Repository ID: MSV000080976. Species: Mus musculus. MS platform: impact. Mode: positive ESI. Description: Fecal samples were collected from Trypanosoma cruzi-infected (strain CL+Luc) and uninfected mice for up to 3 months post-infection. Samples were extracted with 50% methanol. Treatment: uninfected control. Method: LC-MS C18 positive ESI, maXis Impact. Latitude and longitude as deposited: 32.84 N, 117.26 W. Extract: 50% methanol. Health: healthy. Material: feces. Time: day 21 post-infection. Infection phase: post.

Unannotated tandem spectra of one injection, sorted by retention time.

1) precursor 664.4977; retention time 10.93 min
[117.095 54]
[157.125 22]
[175.136 44]
[186.128 23]
[233.178 25]
[313.202 27]
[331.211 27]
[351.228 26]
[371.244 32]
[380.249 52]
[389.253 73]
[409.269 64]
[409.771 25]
[438.291 79]
[438.792 32]
[447.295 100]
[448.298 24]
[467.312 61]
[467.813 31]
[496.332 50]
[496.835 28]
[505.337 86]
[525.352 39]
[554.373 27]
[563.379 80]
[564.382 22]
[621.419 87]
[622.422 25]

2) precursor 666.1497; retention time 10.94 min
[117.096 57]
[175.137 44]
[186.129 22]
[233.178 23]
[313.201 27]
[331.211 25]
[351.227 22]
[371.243 25]
[380.247 39]
[389.253 73]
[409.270 55]
[409.771 27]
[438.291 64]
[438.793 33]
[447.294 100]
[448.298 22]
[467.311 58]
[467.813 35]
[496.332 51]
[496.832 23]
[505.336 89]
[506.339 21]
[525.354 35]
[554.375 23]
[563.378 78]
[564.381 24]
[621.419 84]
[622.421 29]

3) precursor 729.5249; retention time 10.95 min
[99.085 44]
[117.095 100]
[157.126 51]
[175.137 76]
[233.178 53]
[388.245 38]
[389.253 52]
[405.247 40]
[409.269 46]
[417.267 48]
[438.289 45]
[446.286 51]
[447.295 70]
[467.309 45]
[475.308 42]
[504.328 44]
[505.335 82]
[521.331 35]
[533.350 35]
[563.377 69]
[579.373 38]
[621.419 51]
[637.413 41]
[679.461 59]
[682.467 34]
[695.454 56]
[726.164 37]
[726.494 44]

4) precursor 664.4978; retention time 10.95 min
[117.096 50]
[175.137 44]
[186.128 30]
[233.178 25]
[313.201 28]
[331.212 28]
[351.228 25]
[371.242 27]
[380.249 53]
[389.253 69]
[409.270 65]
[409.772 29]
[438.291 75]
[438.793 27]
[447.295 100]
[467.311 69]
[467.814 31]
[496.332 59]
[496.834 30]
[505.336 90]
[506.340 22]
[525.352 42]
[525.856 23]
[554.375 30]
[563.378 76]
[564.380 26]
[621.420 83]
[622.423 29]

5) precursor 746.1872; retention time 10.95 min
[99.086 52]
[117.096 100]
[157.126 49]
[175.137 67]
[380.248 49]
[381.240 53]
[389.252 77]
[409.270 71]
[410.260 74]
[438.290 71]
[439.280 94]
[447.294 83]
[449.274 47]
[467.308 52]
[468.301 86]
[496.331 50]
[497.323 82]
[497.822 47]
[505.335 77]
[526.344 75]
[555.366 68]
[563.378 67]
[584.386 55]
[621.418 69]
[679.461 74]
[681.440 48]
[737.502 87]
[739.490 59]

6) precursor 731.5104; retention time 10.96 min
[99.086 51]
[117.095 100]
[157.126 60]
[175.137 61]
[186.128 49]
[388.247 55]
[389.252 76]
[405.246 67]
[409.267 69]
[417.266 79]
[438.291 58]
[446.287 84]
[447.293 94]
[460.300 50]
[463.289 49]
[467.310 50]
[475.306 91]
[496.331 50]
[504.329 81]
[505.333 93]
[525.351 48]
[533.350 73]
[562.369 57]
[563.377 79]
[621.414 71]
[637.412 48]
[679.462 81]
[695.452 67]

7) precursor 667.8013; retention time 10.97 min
[117.096 5]
[175.136 4]
[186.128 2]
[313.201 3]
[331.211 2]
[351.228 2]
[371.243 2]
[380.248 5]
[389.253 7]
[409.269 7]
[409.771 3]
[438.290 8]
[438.792 3]
[447.295 10]
[448.297 2]
[467.311 7]
[467.812 3]
[496.331 6]
[496.834 3]
[505.335 8]
[506.340 2]
[525.353 4]
[554.373 3]
[563.377 7]
[564.382 3]
[621.420 7]
[622.422 3]
[667.791 100]

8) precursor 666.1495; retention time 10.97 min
[117.096 53]
[175.137 43]
[186.128 28]
[313.201 32]
[331.213 26]
[351.228 27]
[371.244 27]
[380.249 47]
[389.254 76]
[409.269 65]
[409.771 24]
[438.291 69]
[438.792 30]
[447.295 100]
[448.298 23]
[467.312 64]
[467.813 35]
[496.331 53]
[496.833 27]
[505.336 94]
[506.339 26]
[525.352 35]
[525.855 24]
[554.373 27]
[563.378 83]
[564.381 25]
[621.419 81]
[622.424 31]

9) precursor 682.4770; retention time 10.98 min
[117.096 4]
[175.137 3]
[373.240 3]
[375.237 3]
[380.248 3]
[389.253 4]
[402.261 4]
[409.269 4]
[431.281 4]
[433.279 4]
[438.290 4]
[447.296 5]
[460.304 4]
[467.310 4]
[489.322 4]
[491.320 4]
[496.331 3]
[505.335 4]
[518.345 3]
[547.366 3]
[549.361 3]
[563.378 4]
[607.403 4]
[621.419 4]
[665.444 5]
[679.461 5]
[680.465 3]
[682.467 100]

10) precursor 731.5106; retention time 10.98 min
[99.085 4]
[117.096 6]
[157.126 5]
[175.136 5]
[380.249 4]
[388.246 4]
[389.253 6]
[405.247 4]
[409.270 6]
[417.267 6]
[438.290 6]
[446.287 7]
[447.294 8]
[463.291 4]
[467.311 5]
[475.309 8]
[496.332 5]
[504.329 6]
[505.336 7]
[521.330 3]
[533.350 6]
[562.372 5]
[563.377 7]
[621.417 6]
[637.413 4]
[679.463 7]
[695.454 5]
[731.500 100]

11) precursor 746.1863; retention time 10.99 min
[99.085 5]
[117.096 8]
[157.126 4]
[175.138 6]
[186.129 5]
[389.255 6]
[391.231 5]
[409.267 7]
[410.260 6]
[438.292 7]
[439.281 7]
[447.294 9]
[449.276 5]
[467.311 7]
[468.304 9]
[496.330 7]
[497.323 9]
[505.335 9]
[526.346 5]
[526.847 6]
[555.364 6]
[563.376 7]
[584.383 5]
[621.418 6]
[679.458 7]
[737.500 9]
[739.483 7]
[746.176 100]

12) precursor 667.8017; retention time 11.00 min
[117.096 5]
[175.137 3]
[186.128 3]
[313.202 3]
[331.212 2]
[351.228 3]
[371.244 2]
[380.249 5]
[389.254 6]
[409.269 6]
[409.773 3]
[438.291 7]
[438.792 3]
[447.295 9]
[448.298 2]
[467.311 7]
[467.814 3]
[496.332 5]
[496.835 3]
[505.337 8]
[506.340 2]
[525.354 4]
[554.375 3]
[563.378 7]
[564.382 2]
[621.419 8]
[622.423 3]
[667.792 100]

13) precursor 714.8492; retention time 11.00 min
[99.085 50]
[117.096 100]
[157.126 50]
[175.138 68]
[380.249 49]
[389.253 59]
[395.252 51]
[409.269 61]
[419.264 58]
[424.276 67]
[438.292 60]
[447.296 85]
[453.295 67]
[467.312 58]
[477.305 68]
[482.315 63]
[505.339 72]
[511.338 60]
[535.346 49]
[540.357 45]
[563.379 57]
[593.390 51]
[621.422 83]
[651.431 59]
[667.457 49]
[679.463 83]
[709.471 78]
[711.818 49]

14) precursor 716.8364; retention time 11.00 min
[117.096 87]
[175.137 77]
[380.248 67]
[389.254 78]
[395.254 90]
[409.269 93]
[419.264 88]
[424.275 83]
[438.291 94]
[447.295 87]
[453.297 98]
[453.797 60]
[467.311 73]
[477.305 63]
[482.317 86]
[482.821 49]
[496.333 71]
[505.337 79]
[511.339 75]
[511.842 50]
[535.347 54]
[540.360 78]
[563.378 71]
[569.378 50]
[621.421 71]
[651.432 62]
[679.462 100]
[709.472 85]

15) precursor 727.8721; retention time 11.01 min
[117.096 97]
[175.137 73]
[233.178 47]
[380.249 47]
[388.246 64]
[389.253 66]
[405.249 56]
[409.271 69]
[417.269 61]
[438.290 71]
[446.289 80]
[447.295 100]
[463.289 49]
[467.310 56]
[475.309 85]
[496.333 45]
[504.332 70]
[505.336 80]
[533.350 63]
[562.371 45]
[563.379 74]
[621.419 69]
[637.412 45]
[679.462 77]
[695.457 54]
[725.491 81]
[725.822 48]
[726.161 45]

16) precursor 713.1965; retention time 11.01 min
[117.096 100]
[157.126 55]
[175.138 90]
[361.223 54]
[380.249 71]
[389.253 70]
[395.255 67]
[409.270 76]
[419.265 72]
[424.275 96]
[438.291 67]
[447.296 99]
[453.297 88]
[467.311 78]
[477.306 75]
[482.317 94]
[496.331 65]
[505.336 90]
[511.336 73]
[535.347 52]
[540.359 54]
[563.376 77]
[593.388 55]
[621.419 71]
[651.429 70]
[679.463 100]
[709.474 92]
[711.481 56]

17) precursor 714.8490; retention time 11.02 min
[99.085 49]
[117.096 100]
[157.126 51]
[175.137 77]
[361.223 49]
[380.249 39]
[389.253 76]
[395.253 56]
[409.268 62]
[419.264 72]
[424.276 58]
[438.289 62]
[447.294 91]
[453.293 62]
[467.312 55]
[477.306 68]
[482.317 68]
[482.817 39]
[496.332 45]
[505.336 74]
[535.347 52]
[540.358 55]
[563.377 67]
[593.387 50]
[621.421 69]
[651.431 75]
[679.460 68]
[709.469 67]

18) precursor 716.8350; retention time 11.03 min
[117.096 75]
[157.126 48]
[175.136 60]
[361.223 52]
[366.234 52]
[389.254 67]
[395.254 60]
[409.269 69]
[419.263 65]
[424.274 98]
[438.291 77]
[447.295 88]
[453.294 100]
[453.796 48]
[467.311 59]
[477.303 67]
[482.316 74]
[482.819 50]
[496.332 64]
[505.335 71]
[511.335 74]
[535.348 55]
[563.380 66]
[593.389 55]
[621.417 76]
[651.431 62]
[679.461 85]
[709.472 65]

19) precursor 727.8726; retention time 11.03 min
[117.095 94]
[157.126 48]
[175.137 85]
[233.178 50]
[380.249 47]
[388.244 43]
[389.253 70]
[405.248 66]
[409.270 72]
[417.268 73]
[438.290 73]
[446.287 73]
[447.294 100]
[463.289 45]
[467.311 58]
[475.307 87]
[496.331 53]
[504.331 72]
[505.333 86]
[533.349 76]
[562.369 50]
[563.377 90]
[621.419 78]
[679.461 91]
[695.457 59]
[725.487 95]
[725.821 57]
[726.159 49]

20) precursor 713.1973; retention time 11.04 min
[117.096 91]
[175.137 73]
[233.178 43]
[366.234 47]
[380.250 46]
[389.253 61]
[395.254 57]
[409.270 68]
[419.264 66]
[424.275 72]
[438.291 69]
[447.295 100]
[453.296 85]
[453.799 46]
[467.311 66]
[477.304 59]
[482.316 86]
[496.333 52]
[505.337 71]
[511.337 58]
[535.346 52]
[540.358 51]
[563.379 61]
[593.389 47]
[621.420 62]
[651.430 64]
[679.462 92]
[709.471 65]

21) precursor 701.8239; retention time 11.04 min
[117.095 8]
[175.136 6]
[233.177 5]
[380.248 5]
[389.254 6]
[402.262 5]
[409.269 6]
[431.282 5]
[433.276 6]
[438.292 5]
[447.295 6]
[460.305 6]
[489.323 6]
[491.323 5]
[496.330 5]
[505.335 5]
[525.352 5]
[549.363 5]
[563.375 7]
[621.424 7]
[665.443 5]
[679.464 6]
[682.133 9]
[682.467 10]
[682.807 5]
[699.227 5]
[699.478 6]
[701.814 100]

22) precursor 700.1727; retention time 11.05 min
[87.049 36]
[99.085 37]
[117.095 96]
[175.136 56]
[233.177 44]
[389.251 68]
[402.262 41]
[431.279 54]
[433.277 47]
[438.291 55]
[447.292 86]
[460.304 42]
[467.310 61]
[489.321 58]
[491.321 50]
[505.335 57]
[549.360 51]
[563.377 66]
[607.402 43]
[621.418 53]
[665.447 52]
[679.459 78]
[682.134 36]
[682.465 40]
[696.809 73]
[697.142 100]
[697.479 74]
[697.808 34]

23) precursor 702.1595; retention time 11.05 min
[117.096 100]
[157.126 61]
[175.138 60]
[375.238 65]
[380.249 70]
[389.251 78]
[402.259 81]
[409.271 80]
[431.282 97]
[433.278 71]
[438.289 85]
[447.292 97]
[460.302 77]
[467.314 79]
[489.323 84]
[491.323 80]
[496.329 73]
[505.337 84]
[518.344 62]
[525.354 60]
[549.360 58]
[563.377 73]
[621.420 78]
[665.448 75]
[679.459 96]
[682.135 83]
[682.463 82]
[699.476 72]

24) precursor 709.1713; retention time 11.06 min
[87.049 36]
[99.085 43]
[115.080 37]
[117.095 100]
[157.126 41]
[175.137 78]
[233.177 55]
[361.220 33]
[389.253 46]
[395.253 31]
[409.271 40]
[419.263 50]
[424.274 46]
[438.288 31]
[447.294 63]
[453.296 45]
[477.304 62]
[482.315 33]
[505.338 59]
[511.337 30]
[535.349 36]
[563.379 52]
[593.386 37]
[621.418 43]
[651.426 44]
[667.454 30]
[667.792 30]
[679.459 56]

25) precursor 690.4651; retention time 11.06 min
[117.096 4]
[157.124 3]
[389.255 4]
[409.271 4]
[431.277 4]
[447.297 4]
[489.322 4]
[496.329 4]
[505.333 4]
[563.375 4]
[667.457 88]
[667.792 96]
[668.126 67]
[668.456 29]
[668.791 11]
[671.201 5]
[671.448 6]
[671.705 4]
[679.460 5]
[686.804 47]
[687.139 100]
[687.472 75]
[687.808 40]
[687.969 5]
[688.144 15]
[688.219 6]
[688.471 11]
[688.716 8]

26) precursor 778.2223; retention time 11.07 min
[89.064 28]
[99.085 56]
[115.080 36]
[117.096 100]
[133.090 33]
[157.125 42]
[175.136 71]
[233.175 44]
[388.246 32]
[389.257 33]
[409.268 35]
[417.270 30]
[433.281 27]
[461.294 38]
[467.307 32]
[482.318 28]
[490.314 34]
[505.339 39]
[525.349 32]
[621.419 40]
[651.431 29]
[679.461 31]
[731.166 38]
[737.501 39]
[774.517 36]
[774.856 62]
[775.186 54]
[775.522 35]

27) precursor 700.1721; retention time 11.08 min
[117.095 100]
[175.137 73]
[233.179 45]
[373.239 43]
[375.237 48]
[380.248 44]
[389.253 72]
[402.260 62]
[409.269 48]
[431.283 71]
[433.279 78]
[438.289 67]
[447.293 76]
[460.303 63]
[467.312 56]
[489.322 59]
[491.322 59]
[496.333 44]
[505.335 87]
[518.347 45]
[549.362 50]
[563.378 67]
[607.402 54]
[621.419 73]
[665.447 66]
[679.460 77]
[696.805 39]
[697.141 60]

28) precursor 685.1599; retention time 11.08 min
[117.096 8]
[175.136 8]
[380.250 6]
[389.253 10]
[409.268 11]
[438.291 11]
[447.296 10]
[467.312 9]
[467.812 5]
[496.330 8]
[496.835 5]
[505.336 11]
[525.352 5]
[563.376 9]
[621.420 12]
[667.458 17]
[667.792 12]
[668.130 5]
[679.461 11]
[681.954 11]
[682.133 81]
[682.205 14]
[682.466 100]
[682.703 9]
[682.802 66]
[682.950 5]
[683.137 29]
[683.468 11]

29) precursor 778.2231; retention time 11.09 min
[99.085 55]
[115.081 44]
[117.096 100]
[133.091 45]
[157.127 47]
[175.137 88]
[186.128 47]
[233.177 52]
[380.248 39]
[403.253 42]
[432.268 39]
[438.287 41]
[439.277 38]
[447.293 63]
[461.296 43]
[467.315 36]
[490.315 41]
[505.336 53]
[519.333 35]
[563.378 42]
[621.418 45]
[667.428 42]
[679.459 43]
[737.504 42]
[774.527 53]
[774.856 77]
[775.190 45]
[775.531 35]

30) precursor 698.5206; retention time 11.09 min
[117.096 81]
[157.126 45]
[175.136 78]
[233.179 45]
[375.238 67]
[380.250 46]
[389.254 80]
[402.262 58]
[409.268 80]
[431.281 72]
[433.279 68]
[438.291 86]
[447.294 100]
[460.303 87]
[467.312 62]
[489.325 69]
[491.320 71]
[496.331 53]
[505.336 85]
[518.347 51]
[547.367 51]
[549.362 65]
[563.375 64]
[607.404 63]
[621.421 83]
[665.446 69]
[679.460 94]
[696.808 45]

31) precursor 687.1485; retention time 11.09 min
[117.094 25]
[157.108 18]
[175.136 20]
[186.128 18]
[233.178 17]
[313.202 19]
[351.228 22]
[380.249 22]
[389.252 29]
[409.271 43]
[438.292 48]
[438.791 17]
[447.295 49]
[467.311 37]
[467.811 21]
[496.331 28]
[496.835 17]
[505.335 42]
[525.353 28]
[554.374 18]
[563.379 38]
[621.420 43]
[667.457 100]
[667.791 99]
[668.128 55]
[668.464 25]
[679.461 44]
[680.463 24]

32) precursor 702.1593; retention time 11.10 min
[117.096 6]
[157.127 4]
[175.136 5]
[373.241 5]
[375.236 4]
[380.249 5]
[389.253 6]
[402.263 7]
[409.270 6]
[431.281 8]
[433.280 7]
[438.291 8]
[447.295 8]
[460.303 8]
[467.310 6]
[467.813 4]
[489.324 7]
[491.321 6]
[496.334 5]
[505.338 8]
[518.344 5]
[549.362 4]
[563.376 5]
[607.403 6]
[621.421 7]
[665.446 6]
[679.461 7]
[702.149 100]

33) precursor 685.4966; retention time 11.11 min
[117.096 18]
[175.137 18]
[186.128 15]
[233.178 11]
[380.250 18]
[389.252 27]
[409.269 20]
[438.291 26]
[438.792 13]
[447.294 34]
[467.312 23]
[467.817 11]
[496.333 18]
[505.336 28]
[525.355 15]
[563.378 29]
[621.418 27]
[622.425 11]
[667.457 25]
[667.791 20]
[679.462 27]
[681.957 12]
[682.132 46]
[682.206 22]
[682.465 100]
[682.705 13]
[682.803 50]
[683.135 25]

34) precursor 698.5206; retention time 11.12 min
[117.096 100]
[175.137 64]
[233.179 37]
[373.242 44]
[375.238 51]
[380.248 42]
[389.254 56]
[402.262 58]
[409.271 71]
[431.283 77]
[433.281 77]
[438.290 77]
[447.296 82]
[460.305 62]
[467.315 60]
[489.322 55]
[491.320 61]
[496.331 51]
[505.335 70]
[518.346 54]
[525.355 44]
[547.366 40]
[549.362 55]
[563.379 62]
[607.403 54]
[621.421 68]
[665.446 72]
[679.461 77]

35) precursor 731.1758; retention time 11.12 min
[99.086 4]
[115.080 4]
[117.096 5]
[157.126 4]
[175.137 6]
[233.180 4]
[380.249 4]
[388.246 4]
[389.255 5]
[405.250 5]
[409.272 6]
[409.772 4]
[417.267 5]
[417.769 3]
[438.287 4]
[446.289 5]
[447.295 7]
[467.314 4]
[475.310 4]
[504.329 6]
[505.336 7]
[533.352 4]
[563.377 7]
[621.424 6]
[679.463 7]
[695.454 4]
[729.490 4]
[731.166 100]

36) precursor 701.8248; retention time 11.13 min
[117.096 5]
[175.137 3]
[373.241 3]
[375.238 3]
[380.249 3]
[389.253 4]
[402.262 4]
[409.270 5]
[431.282 5]
[433.279 4]
[438.290 5]
[447.296 6]
[460.304 5]
[460.806 3]
[467.313 4]
[489.324 5]
[491.321 4]
[496.333 3]
[505.335 5]
[518.347 3]
[547.363 3]
[549.361 4]
[563.379 5]
[607.403 4]
[621.420 5]
[665.446 4]
[679.463 4]
[701.816 100]

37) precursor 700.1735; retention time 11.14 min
[99.085 40]
[117.096 100]
[157.127 44]
[175.137 81]
[186.128 44]
[373.241 44]
[375.238 45]
[380.248 44]
[389.254 65]
[402.261 54]
[409.270 56]
[431.282 73]
[433.279 79]
[438.292 66]
[447.296 96]
[460.304 65]
[467.311 62]
[489.326 61]
[491.321 61]
[496.333 46]
[505.336 72]
[518.345 52]
[549.364 60]
[563.380 76]
[607.407 62]
[621.420 78]
[665.447 75]
[679.464 84]

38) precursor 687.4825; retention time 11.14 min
[117.096 9]
[175.137 7]
[186.128 6]
[351.228 5]
[371.244 5]
[380.250 9]
[389.254 12]
[409.270 14]
[409.772 6]
[438.291 15]
[438.792 7]
[447.295 15]
[448.299 5]
[467.311 13]
[467.814 6]
[496.332 11]
[496.835 5]
[505.337 13]
[525.354 8]
[554.375 6]
[563.377 11]
[621.421 13]
[622.422 5]
[667.459 6]
[667.793 7]
[679.462 14]
[680.465 6]
[687.474 100]

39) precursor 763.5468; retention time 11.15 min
[99.086 51]
[117.096 100]
[133.090 41]
[157.126 63]
[175.137 85]
[186.128 42]
[233.178 42]
[381.239 42]
[389.255 42]
[409.269 47]
[410.262 42]
[438.290 41]
[439.280 55]
[447.295 60]
[449.274 39]
[467.312 58]
[468.302 43]
[497.322 66]
[505.337 70]
[563.379 50]
[584.389 40]
[621.420 72]
[679.458 41]
[681.440 49]
[737.502 59]
[759.839 45]
[760.184 58]
[760.515 56]

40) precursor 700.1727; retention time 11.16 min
[117.096 100]
[157.126 50]
[175.137 79]
[373.240 53]
[375.237 58]
[380.248 52]
[389.254 70]
[402.261 73]
[409.268 78]
[431.282 90]
[433.279 88]
[438.290 71]
[447.295 100]
[460.304 83]
[460.805 44]
[467.311 68]
[489.323 83]
[491.321 77]
[496.332 56]
[505.336 97]
[518.345 56]
[547.368 48]
[549.364 68]
[563.378 88]
[607.403 65]
[621.421 83]
[665.445 87]
[679.463 90]

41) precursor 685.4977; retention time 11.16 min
[117.096 57]
[175.137 54]
[186.129 32]
[233.179 39]
[313.202 35]
[351.230 30]
[371.243 28]
[380.249 48]
[389.253 73]
[409.270 66]
[409.771 33]
[438.291 80]
[438.793 36]
[447.294 100]
[448.297 30]
[467.311 74]
[467.814 35]
[496.333 67]
[496.834 38]
[505.336 95]
[506.340 31]
[525.354 46]
[563.380 89]
[621.419 84]
[622.424 31]
[679.461 98]
[680.466 37]
[682.466 50]

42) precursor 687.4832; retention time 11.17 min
[117.096 7]
[175.137 6]
[186.129 5]
[313.201 5]
[331.214 4]
[351.229 6]
[371.244 5]
[380.249 9]
[389.253 11]
[409.269 12]
[409.771 6]
[438.291 14]
[438.790 6]
[447.295 15]
[467.312 11]
[467.813 7]
[496.332 10]
[496.835 7]
[505.336 12]
[525.352 8]
[525.855 5]
[554.374 4]
[563.377 8]
[621.420 11]
[622.422 4]
[679.460 13]
[680.464 5]
[687.474 100]

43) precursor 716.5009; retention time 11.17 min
[117.095 5]
[175.137 3]
[380.249 3]
[389.252 4]
[395.254 4]
[409.269 4]
[419.264 3]
[424.275 3]
[438.291 5]
[447.295 4]
[453.295 3]
[460.303 3]
[467.312 4]
[477.305 3]
[482.317 4]
[489.323 3]
[505.337 3]
[511.336 4]
[540.362 3]
[563.382 4]
[621.422 4]
[679.462 3]
[709.471 3]
[713.984 3]
[714.233 4]
[714.481 5]
[714.732 3]
[716.491 100]

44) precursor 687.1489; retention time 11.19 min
[117.096 5]
[175.136 4]
[186.128 3]
[313.202 3]
[351.227 3]
[371.244 3]
[380.248 6]
[389.252 7]
[409.269 7]
[409.771 3]
[438.291 8]
[438.792 4]
[447.294 9]
[467.311 7]
[467.813 4]
[496.333 6]
[496.834 3]
[505.337 8]
[506.339 3]
[525.353 5]
[525.855 3]
[554.373 3]
[563.377 8]
[621.419 9]
[622.421 2]
[679.461 9]
[680.464 3]
[687.139 100]

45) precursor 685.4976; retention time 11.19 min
[117.095 56]
[157.126 30]
[175.137 47]
[186.128 38]
[313.202 29]
[371.242 26]
[380.248 47]
[389.253 75]
[409.269 59]
[409.771 30]
[438.289 77]
[438.792 36]
[447.294 100]
[448.296 26]
[467.310 72]
[467.811 36]
[496.330 61]
[496.833 33]
[505.335 83]
[525.354 37]
[525.854 26]
[563.377 76]
[564.382 25]
[621.420 83]
[622.420 32]
[679.460 99]
[680.464 35]
[682.464 27]

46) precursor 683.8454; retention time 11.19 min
[117.096 48]
[157.109 25]
[157.125 27]
[175.137 45]
[186.128 29]
[233.178 28]
[313.201 27]
[331.210 28]
[351.228 34]
[371.243 30]
[380.248 61]
[389.252 77]
[409.269 76]
[409.770 30]
[438.289 86]
[438.793 37]
[447.294 100]
[467.311 85]
[467.812 41]
[496.331 63]
[496.834 40]
[505.336 81]
[525.351 51]
[554.374 34]
[563.377 81]
[621.419 74]
[679.462 94]
[680.463 36]

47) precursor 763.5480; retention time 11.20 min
[87.049 38]
[99.086 51]
[115.080 41]
[117.095 100]
[157.127 40]
[175.137 70]
[233.178 54]
[380.246 41]
[389.255 39]
[409.270 44]
[410.260 38]
[438.290 52]
[439.281 41]
[447.294 51]
[449.274 38]
[467.310 49]
[468.303 49]
[496.331 38]
[497.318 44]
[505.335 54]
[526.344 45]
[555.365 35]
[563.378 43]
[621.415 60]
[679.457 50]
[681.442 44]
[737.501 69]
[739.479 40]

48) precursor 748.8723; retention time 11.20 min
[99.085 44]
[115.080 33]
[117.096 100]
[157.127 55]
[175.137 73]
[186.127 35]
[233.177 42]
[389.252 52]
[405.248 35]
[409.268 35]
[417.267 42]
[438.288 52]
[446.286 48]
[447.295 73]
[463.290 33]
[475.308 42]
[496.331 34]
[504.328 50]
[505.337 47]
[533.347 41]
[563.374 37]
[621.419 38]
[679.464 47]
[695.452 40]
[701.475 39]
[701.811 46]
[737.502 45]
[745.505 42]

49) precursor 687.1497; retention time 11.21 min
[117.095 56]
[175.137 46]
[186.128 30]
[233.178 31]
[313.200 34]
[331.211 29]
[351.229 30]
[380.247 53]
[380.751 28]
[389.252 73]
[409.269 79]
[409.770 41]
[438.290 89]
[438.792 45]
[447.294 100]
[467.311 87]
[467.812 39]
[496.331 70]
[496.834 36]
[505.336 83]
[525.352 55]
[525.855 36]
[554.374 38]
[563.378 82]
[621.418 89]
[622.420 30]
[679.461 100]
[680.465 41]

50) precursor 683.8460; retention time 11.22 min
[117.095 59]
[175.137 48]
[186.128 33]
[233.178 31]
[313.202 31]
[331.212 26]
[351.228 32]
[371.242 30]
[380.249 59]
[389.253 75]
[409.269 78]
[409.771 33]
[438.289 95]
[438.791 43]
[447.294 95]
[467.311 82]
[467.813 33]
[496.332 69]
[496.834 37]
[505.336 84]
[525.352 47]
[525.854 26]
[554.374 36]
[563.376 86]
[621.418 83]
[622.422 26]
[679.462 100]
[680.464 36]

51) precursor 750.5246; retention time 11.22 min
[115.080 40]
[117.095 100]
[157.125 48]
[175.137 60]
[380.248 60]
[388.247 54]
[389.255 61]
[405.249 45]
[409.266 50]
[417.266 70]
[438.290 72]
[446.290 79]
[447.293 76]
[463.288 43]
[467.311 57]
[475.308 66]
[496.332 57]
[504.329 76]
[505.337 80]
[533.351 53]
[562.371 42]
[563.378 63]
[621.417 58]
[637.414 44]
[679.461 54]
[695.458 44]
[701.811 41]
[737.503 74]
